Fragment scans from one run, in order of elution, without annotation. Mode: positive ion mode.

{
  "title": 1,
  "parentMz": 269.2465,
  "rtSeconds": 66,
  "x": [55.057,59.064,69.072,104.990,109.104,111.122,123.114,125.093,135.110,137.132,151.146,156.053,163.154,177.165,193.191,209.117,233.219,251.210,252.161],
  "relInt": [0.25,0.13,0.38,0.17,0.35,0.35,0.56,0.38,0.20,0.20,0.41,0.31,0.32,0.11,0.47,0.85,0.26,0.53,1.00]
}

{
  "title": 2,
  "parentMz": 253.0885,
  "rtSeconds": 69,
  "x": [59.063,116.968,134.978,195.035,253.091],
  "relInt": [0.34,0.66,0.04,1.00,0.09]
}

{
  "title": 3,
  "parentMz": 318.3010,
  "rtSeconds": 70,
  "x": [70.067,95.085,98.973,129.054,189.072,241.160,256.265,256.961,257.959,265.246,283.245,283.258,283.273,301.197,301.229,301.254,318.299],
  "relInt": [0.02,0.01,0.02,0.04,0.04,0.04,0.22,0.01,0.02,0.06,0.03,0.06,0.07,0.11,0.03,0.03,1.00]
}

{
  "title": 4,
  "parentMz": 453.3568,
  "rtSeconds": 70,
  "x": [116.973,133.090,195.034,217.017,239.154,305.136,306.126,306.140,331.002,389.345,389.362,393.310,399.306,418.349,436.280,453.351],
  "relInt": [0.07,0.15,0.27,0.47,0.49,0.17,0.33,1.00,0.23,0.13,0.13,0.13,0.63,0.39,0.53,0.67]
}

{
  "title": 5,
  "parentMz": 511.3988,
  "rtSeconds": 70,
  "x": [232.987,255.254,306.885,353.300,390.952,390.970,408.997,440.367,450.982,458.372,475.375,476.386,493.393,493.418,494.365,494.396,511.402],
  "relInt": [0.83,0.23,0.17,0.09,0.14,0.90,0.96,0.45,0.20,0.61,0.83,0.83,0.32,0.32,0.32,1.00,0.21]
}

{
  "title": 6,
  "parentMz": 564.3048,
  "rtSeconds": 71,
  "x": [89.062,104.108,361.107,383.962,383.974,443.979,444.005,505.244,505.266,529.382,529.420,547.312],
  "relInt": [0.08,0.27,0.25,0.17,0.35,0.28,0.19,1.00,0.30,0.31,0.61,0.10]
}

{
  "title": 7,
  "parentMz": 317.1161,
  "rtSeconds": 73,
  "x": [82.076,98.974,196.915,196.948,196.981,198.957,256.966,257.002,257.971,264.239,274.974,282.253,300.256,317.116],
  "relInt": [0.03,0.06,0.07,0.08,0.04,0.04,0.43,0.03,0.03,0.02,0.09,0.03,0.04,1.00]
}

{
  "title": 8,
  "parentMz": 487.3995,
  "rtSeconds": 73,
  "x": [195.043,281.234,300.157,416.337,416.356,426.996,427.020,434.346,434.370,452.396,470.402,487.395],
  "relInt": [0.10,0.18,0.19,0.36,0.22,0.11,1.00,0.07,0.30,0.08,0.23,0.24]
}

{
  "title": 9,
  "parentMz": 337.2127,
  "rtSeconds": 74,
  "x": [59.062,174.919,192.938,201.040,216.957,277.024,279.094,295.026,337.212],
  "relInt": [1.00,0.11,0.06,0.11,0.11,0.35,0.35,0.09,0.43]
}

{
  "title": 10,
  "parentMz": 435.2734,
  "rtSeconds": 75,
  "x": [59.063,193.015,195.036,211.018,305.138,305.164,314.983,323.155,332.990,375.000,418.346],
  "relInt": [0.07,1.00,0.13,0.10,0.76,0.05,0.45,0.07,0.10,0.15,0.16]
}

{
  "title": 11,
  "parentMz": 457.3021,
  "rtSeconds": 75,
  "x": [59.062,217.013,232.986,293.010,314.986,319.200,337.212,396.982,396.992,397.224,399.242,452.353,457.304],
  "relInt": [0.35,0.03,0.07,0.08,0.19,0.04,0.02,0.05,0.16,0.03,0.15,0.02,1.00]
}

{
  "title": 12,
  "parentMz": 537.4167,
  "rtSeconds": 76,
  "x": [105.071,164.146,195.037,223.160,264.209,281.043,282.065,305.037,333.231,343.233,347.300,394.088,399.306,466.377,483.383,484.389,501.398,502.369,502.394,502.428,519.366,519.404,519.420,520.129,520.241],
  "relInt": [0.14,0.04,0.53,0.21,0.06,0.35,0.23,0.24,0.19,0.32,0.13,0.72,1.00,0.07,0.30,0.23,0.54,0.15,0.62,0.23,0.24,0.55,0.43,0.24,0.75]
}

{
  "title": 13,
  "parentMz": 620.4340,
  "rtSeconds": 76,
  "x": [89.059,104.105,133.085,165.097,184.075,185.073,195.030,209.123,277.211,297.173,299.175,499.233,502.255,521.359,523.412,533.362,558.247,558.285,558.305,560.263,560.295,603.407,603.440,620.435],
  "relInt": [0.01,0.01,0.05,0.01,0.03,0.02,0.04,0.01,0.04,0.01,0.02,0.03,0.02,0.01,0.05,0.03,0.02,0.11,0.06,0.02,0.03,0.23,0.03,1.00]
}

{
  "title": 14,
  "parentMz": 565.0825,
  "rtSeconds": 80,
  "x": [116.968,195.038,268.952,329.010,371.055,565.081],
  "relInt": [0.06,0.25,0.07,0.11,1.00,0.14]
}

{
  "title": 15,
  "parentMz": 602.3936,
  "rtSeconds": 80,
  "x": [184.072,526.329,544.339,602.391],
  "relInt": [0.15,0.07,1.00,0.09]
}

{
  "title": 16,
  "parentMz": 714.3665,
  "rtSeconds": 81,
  "x": [184.073,502.330,520.341,714.369],
  "relInt": [0.10,0.05,1.00,0.11]
}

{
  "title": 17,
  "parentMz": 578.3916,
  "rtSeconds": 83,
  "x": [184.074,502.329,520.339,578.392],
  "relInt": [0.14,0.07,1.00,0.10]
}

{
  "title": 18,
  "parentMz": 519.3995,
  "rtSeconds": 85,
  "x": [95.087,104.105,146.980,184.072,195.035,256.967,314.281,323.274,325.232,325.280,337.277,389.337,398.979,399.008,403.355,405.312,456.322,458.992,459.260,459.284,460.256,465.379,483.382,484.373,501.397,501.433,502.338,519.404],
  "relInt": [0.05,0.07,0.09,0.30,0.08,0.09,0.13,0.13,0.07,0.06,0.04,0.06,0.11,0.07,0.20,0.14,0.05,0.08,0.08,0.08,0.15,0.24,0.14,0.05,0.65,0.08,0.25,1.00]
}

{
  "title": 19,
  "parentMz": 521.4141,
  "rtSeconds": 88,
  "x": [86.097,104.108,105.111,125.000,184.074,185.076,338.277,503.331,519.677],
  "relInt": [0.04,0.22,0.06,0.07,1.00,0.27,0.04,0.52,0.05]
}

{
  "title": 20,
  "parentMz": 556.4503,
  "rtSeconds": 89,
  "x": [343.264,375.361,379.286,391.357,405.370,467.391,485.396,498.347,503.409,521.422,539.430,556.450],
  "relInt": [0.05,0.05,0.08,0.10,0.04,0.05,0.07,0.11,0.37,1.00,0.42,0.21]
}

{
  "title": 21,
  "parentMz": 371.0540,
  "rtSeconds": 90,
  "x": [59.063,116.968,118.983,129.055,134.975,159.021,177.133,195.035,195.055,251.186,267.002,268.257,268.948,268.958,293.004,293.029,310.212,311.200,311.211,328.999,329.014,329.248,336.324,353.050,353.323,354.333,371.059],
  "relInt": [0.43,0.59,0.05,0.06,0.05,0.10,0.08,1.00,0.05,0.13,0.22,0.22,0.13,0.05,0.27,0.06,0.06,0.10,0.05,0.08,0.15,0.07,0.05,0.09,0.12,0.07,0.87]
}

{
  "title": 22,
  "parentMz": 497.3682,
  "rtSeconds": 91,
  "x": [125.000,184.073,185.076,479.334],
  "relInt": [0.05,1.00,0.28,0.07]
}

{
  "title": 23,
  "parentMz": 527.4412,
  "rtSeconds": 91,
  "x": [59.063,104.110,133.087,177.114,195.036,217.014,219.175,238.995,327.204,328.213,386.287,426.148,467.201,469.331,485.202,502.325,509.283,510.388,527.440],
  "relInt": [0.26,0.01,0.01,0.01,0.02,0.02,0.02,0.02,0.04,0.03,0.02,0.01,0.07,0.02,0.01,0.03,0.01,0.04,1.00]
}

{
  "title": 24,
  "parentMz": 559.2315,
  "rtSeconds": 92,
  "x": [223.052,279.114,297.124,430.090,486.143,542.205,559.234],
  "relInt": [0.06,0.05,0.05,0.06,0.20,1.00,0.13]
}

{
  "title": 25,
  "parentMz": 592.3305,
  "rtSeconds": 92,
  "x": [104.106,133.085,146.980,398.244,409.274,413.324,518.312,532.333,533.265,534.293,556.445,557.453,557.476,575.407,592.336],
  "relInt": [0.05,0.02,0.03,0.03,0.02,0.03,0.02,0.02,0.45,0.03,0.02,0.05,0.03,0.11,1.00]
}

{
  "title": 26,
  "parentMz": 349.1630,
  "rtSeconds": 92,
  "x": [195.035,267.164,289.148,289.170,289.224,314.937,349.167],
  "relInt": [0.04,0.11,0.05,0.14,0.07,0.03,1.00]
}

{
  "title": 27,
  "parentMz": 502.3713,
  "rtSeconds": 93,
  "x": [89.060,121.065,133.084,165.090,177.113,209.121,247.203,253.143,291.234,313.271,359.206,361.278,443.260,443.281,484.290,485.349,502.370],
  "relInt": [0.02,0.04,0.05,0.05,0.03,0.03,0.05,0.02,0.11,0.02,0.21,0.04,0.03,0.03,0.03,0.57,1.00]
}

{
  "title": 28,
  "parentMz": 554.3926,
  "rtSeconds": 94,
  "x": [184.073,478.330,496.339,554.394],
  "relInt": [0.32,0.06,1.00,0.11]
}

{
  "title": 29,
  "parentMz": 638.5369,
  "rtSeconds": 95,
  "x": [100.112,104.108,184.073,444.311,459.245,459.271,478.257,478.285,496.375,518.319,518.351,534.285,534.329,539.421,542.323,552.293,560.375,567.446,578.314,578.339,578.381,585.413,603.484,620.416,638.531],
  "relInt": [0.26,0.03,0.15,0.04,0.05,0.02,0.11,0.03,0.03,0.23,0.02,0.54,0.02,0.07,0.03,0.06,0.16,0.05,0.04,0.14,0.38,0.04,0.03,0.06,1.00]
}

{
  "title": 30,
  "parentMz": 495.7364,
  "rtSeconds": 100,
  "x": [86.098,104.107,124.999,184.073,313.276,478.328],
  "relInt": [0.05,0.22,0.06,1.00,0.07,0.36]
}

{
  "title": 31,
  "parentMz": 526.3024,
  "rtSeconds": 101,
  "x": [88.077,89.059,104.109,133.086,135.024,162.948,175.160,177.116,184.073,185.075,221.138,283.194,326.158,327.203,332.272,332.310,385.290,405.943,459.248,467.253,475.222,483.249,509.401,518.325],
  "relInt": [0.07,0.08,0.28,0.18,0.04,0.04,0.05,0.22,0.13,0.06,0.05,0.07,0.08,1.00,0.06,0.05,0.05,0.05,0.48,0.08,0.13,0.16,0.73,0.62]
}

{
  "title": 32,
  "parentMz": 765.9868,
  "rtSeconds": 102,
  "x": [459.247,518.325,765.988],
  "relInt": [0.37,1.00,0.17]
}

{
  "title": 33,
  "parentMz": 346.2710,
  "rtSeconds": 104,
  "x": [98.986,113.106,115.121,124.964,128.996,141.102,154.028,156.009,157.097,172.992,174.992,180.010,194.028,196.038,214.050,240.037,242.008,251.001,256.027,258.035,284.020,285.999,286.221,302.030,328.008,329.002,329.084,346.273],
  "relInt": [0.04,0.04,0.08,0.04,0.04,0.05,0.04,0.04,0.04,0.04,0.04,0.04,0.05,0.05,0.11,0.04,0.09,0.05,0.06,0.09,0.26,0.05,0.14,0.33,0.06,0.07,0.08,1.00]
}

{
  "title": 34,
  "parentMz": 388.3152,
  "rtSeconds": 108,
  "x": [59.063,129.056,147.066,241.180,371.226,371.314,388.320],
  "relInt": [1.00,0.10,0.05,0.05,0.13,0.15,0.96]
}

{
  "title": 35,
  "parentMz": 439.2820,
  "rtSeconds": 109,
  "x": [59.063,89.061,90.063,133.086,169.029,195.039,214.952,239.148,240.154,256.963,256.981,258.955,281.189,327.289,340.254,343.197,379.153,379.216,403.351,404.324,404.337,407.323,421.270,421.353,422.353],
  "relInt": [0.09,0.11,0.05,0.15,0.15,0.05,0.16,0.35,0.26,0.07,0.04,0.05,0.07,0.69,0.10,0.10,0.04,0.05,0.07,0.07,0.16,0.05,0.21,0.19,1.00]
}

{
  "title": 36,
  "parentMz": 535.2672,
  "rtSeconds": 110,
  "x": [59.063,104.108,195.037,222.157,255.154,256.964,414.951,435.175,475.202,475.278,475.299,476.218,476.267,477.205,500.382,517.315,517.394,518.377,518.389,535.273],
  "relInt": [0.15,0.01,0.03,0.01,0.03,0.02,0.05,0.02,0.03,0.01,0.01,0.05,0.01,0.01,0.02,0.01,0.01,0.01,0.01,1.00]
}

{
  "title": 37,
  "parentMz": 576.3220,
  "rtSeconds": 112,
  "x": [100.112,165.029,183.042,229.002,229.022,379.102,435.135,435.164,475.218,477.217,513.290,518.322,558.402,576.315],
  "relInt": [0.16,0.09,0.23,0.37,0.05,0.05,0.06,0.89,0.09,1.00,0.06,0.15,0.06,0.85]
}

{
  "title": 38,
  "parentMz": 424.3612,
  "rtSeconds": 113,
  "x": [89.061,133.088,149.023,177.116,239.148,407.257,407.339,424.362],
  "relInt": [0.07,0.10,0.04,0.04,0.13,0.06,1.00,0.57]
}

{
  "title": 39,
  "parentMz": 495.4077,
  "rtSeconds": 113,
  "x": [57.082,101.119,116.966,149.134,151.146,177.128,195.037,195.062,217.023,299.237,332.964,374.998,435.186,441.369,459.366,459.393,477.388,477.413,495.401],
  "relInt": [0.10,0.06,0.23,0.10,0.14,0.04,0.50,0.24,0.39,0.10,0.20,0.11,0.06,0.47,0.18,0.36,0.40,0.12,1.00]
}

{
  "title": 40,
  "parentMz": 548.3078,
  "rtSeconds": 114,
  "x": [86.096,104.109,124.998,162.957,184.073,195.036,324.279,354.329,428.003,428.021,485.238,489.242,513.426,546.570],
  "relInt": [0.05,0.07,0.07,0.13,1.00,0.24,0.05,0.05,0.07,0.07,0.13,0.74,0.05,0.13]
}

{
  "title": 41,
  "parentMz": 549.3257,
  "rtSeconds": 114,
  "x": [59.063,184.077,185.075,195.038,355.178,489.244,490.237,513.204,513.222],
  "relInt": [1.00,0.86,0.29,0.39,0.14,0.17,0.79,0.11,0.11]
}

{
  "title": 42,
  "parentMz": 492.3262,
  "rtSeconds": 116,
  "x": [100.115,147.022,165.031,183.042,184.046,229.003,230.007,251.048,307.113,321.030,363.173,377.093,379.113,380.106,419.137,419.233,433.147,435.178,436.173,475.201,475.300,475.384],
  "relInt": [0.11,0.08,0.10,0.19,0.06,0.34,0.07,0.30,0.35,0.14,0.87,0.40,0.12,0.06,0.11,0.48,0.13,0.20,1.00,0.43,0.94,0.13]
}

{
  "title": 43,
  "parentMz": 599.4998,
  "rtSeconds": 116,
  "x": [59.062,319.196,337.206,599.493],
  "relInt": [0.05,1.00,0.08,0.30]
}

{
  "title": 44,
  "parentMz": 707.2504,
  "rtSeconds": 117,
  "x": [232.983,324.912,427.012,445.027,457.152,513.218,707.253],
  "relInt": [0.06,0.11,1.00,0.17,0.28,0.24,0.98]
}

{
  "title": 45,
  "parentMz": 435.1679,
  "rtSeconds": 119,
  "x": [59.060,83.053,117.010,129.013,147.020,159.018,165.031,183.041,195.035,229.003,229.028,241.052,314.991,315.009,379.106,400.303,400.327,417.189,417.322,417.360,435.171],
  "relInt": [0.02,0.03,0.10,0.02,0.07,0.07,0.17,0.23,0.03,0.50,0.04,0.02,0.14,0.04,0.09,0.03,0.02,0.02,0.02,0.04,1.00]
}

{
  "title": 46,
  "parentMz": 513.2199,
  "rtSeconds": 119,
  "x": [184.076,185.075,186.078,232.982,319.200,337.214,457.151,460.403,478.398,495.345,495.402,513.219],
  "relInt": [0.11,0.07,0.04,0.15,0.10,0.03,0.87,0.05,0.04,0.05,0.05,1.00]
}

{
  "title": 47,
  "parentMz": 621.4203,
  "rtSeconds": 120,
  "x": [184.073,185.076,195.035,232.983,259.012,341.183,341.214,427.015,435.178,466.179,505.305,517.156,517.195,522.362,561.180,561.242,561.322,561.359,561.406,563.422,621.415],
  "relInt": [0.04,0.01,0.01,0.01,0.03,0.10,0.01,0.03,0.01,0.03,0.01,0.02,0.01,0.15,0.01,0.01,0.02,0.01,0.01,0.03,1.00]
}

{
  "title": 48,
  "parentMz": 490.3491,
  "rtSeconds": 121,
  "x": [59.062,100.114,100.123,149.136,195.036,237.105,327.283,370.203,432.337,455.334,455.357,473.363,490.356],
  "relInt": [0.21,0.05,0.02,0.02,0.21,0.04,0.01,0.02,0.01,0.05,0.06,0.09,1.00]
}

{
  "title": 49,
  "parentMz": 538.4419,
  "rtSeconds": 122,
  "x": [259.014,359.296,377.095,405.368,409.118,421.327,433.158,465.178,467.391,478.188,480.343,485.402,497.192,497.273,503.411,521.237,521.422],
  "relInt": [0.32,0.04,0.04,0.05,0.12,0.04,0.06,0.41,0.17,0.34,1.00,0.18,0.07,0.06,0.58,0.10,0.50]
}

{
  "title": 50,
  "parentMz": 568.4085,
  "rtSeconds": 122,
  "x": [184.073,492.346,510.356,568.410],
  "relInt": [0.13,0.07,1.00,0.11]
}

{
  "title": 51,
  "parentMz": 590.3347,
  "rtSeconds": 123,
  "x": [100.112,165.032,183.043,184.075,229.003,379.106,396.072,435.171,473.266,491.231,532.330,532.358,555.426,555.446,573.454],
  "relInt": [0.06,0.04,0.06,0.07,0.25,0.05,0.04,1.00,0.14,0.20,0.18,0.09,0.08,0.05,0.11]
}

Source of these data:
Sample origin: Homo sapiens
Method: positive mode QTOF
Clinical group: bipolar disorder (type I)
Material: fasted plasma
Title: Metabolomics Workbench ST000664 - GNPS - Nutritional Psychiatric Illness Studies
